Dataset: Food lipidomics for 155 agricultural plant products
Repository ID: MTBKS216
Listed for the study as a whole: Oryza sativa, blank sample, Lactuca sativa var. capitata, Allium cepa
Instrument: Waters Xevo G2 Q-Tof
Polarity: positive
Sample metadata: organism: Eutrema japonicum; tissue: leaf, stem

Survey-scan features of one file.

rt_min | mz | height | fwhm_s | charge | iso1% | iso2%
5.09 | 170.130 | 7.4e2 | 12 | - | - | -
5.09 | 648.554 | 5.6e2 | 6 | - | - | -
5.09 | 279.162 | 4.9e2 | 12 | - | - | -
5.09 | 615.491 | 3.6e2 | 7 | - | - | -
5.09 | 696.458 | 3.3e2 | 17 | - | - | -
5.11 | 865.624 | 6.2e2 | 8 | - | - | -
5.11 | 651.568 | 3.8e2 | 6 | - | - | -
5.11 | 923.724 | 3.5e2 | 7 | - | - | -
5.12 | 169.135 | 5.6e2 | 11 | - | - | -
5.12 | 574.477 | 3.6e2 | 10 | - | - | -
5.12 | 129.103 | 3.3e2 | 12 | - | - | -
5.13 | 1038.748 | 1.3e3 | 4 | - | - | -
5.13 | 1037.732 | 9.6e2 | 4 | - | - | -
5.13 | 1010.734 | 8.4e2 | 3 | - | - | -
5.13 | 1003.659 | 7.9e2 | 4 | - | - | -
5.13 | 853.639 | 7.3e2 | 15 | - | - | -
5.13 | 800.643 | 6.5e2 | 7 | - | - | -
5.13 | 595.473 | 6.4e2 | 4 | - | - | -
5.13 | 536.476 | 6.1e2 | 4 | - | - | -
5.13 | 828.693 | 4.6e2 | 4 | - | - | -
5.13 | 828.649 | 3.4e2 | 15 | - | - | -
5.14 | 623.619 | 1.2e3 | 4 | - | - | -
5.14 | 569.432 | 9.0e2 | 7 | - | - | -
5.14 | 1011.754 | 3.4e2 | 3 | - | - | -
5.14 | 160.078 | 3.4e2 | 4 | - | - | -
5.16 | 601.510 | 6.3e2 | 15 | - | - | -
5.16 | 567.583 | 4.4e2 | 6 | - | - | -
5.16 | 171.154 | 4.4e2 | 19 | - | - | -
5.18 | 788.607 | 1.2e3 | 13 | - | - | -
5.18 | 717.516 | 5.8e2 | 13 | - | - | -
5.18 | 718.542 | 3.4e2 | 8 | - | - | -
5.21 | 800.620 | 5.6e2 | 11 | - | - | -
5.21 | 815.618 | 4.4e2 | 14 | - | - | -
5.23 | 895.698 | 9.3e2 | 9 | - | - | -
5.23 | 1017.761 | 9.1e2 | 9 | - | - | -
5.23 | 1591.004 | 7.5e2 | 9 | 1 | 124 | -
5.23 | 991.728 | 6.3e2 | 10 | - | - | -
5.23 | 894.930 | 4.1e2 | 6 | - | - | -
5.23 | 939.552 | 3.7e2 | 13 | - | - | -
5.26 | 1563.992 | 9.1e2 | 10 | 1 | 141 | -
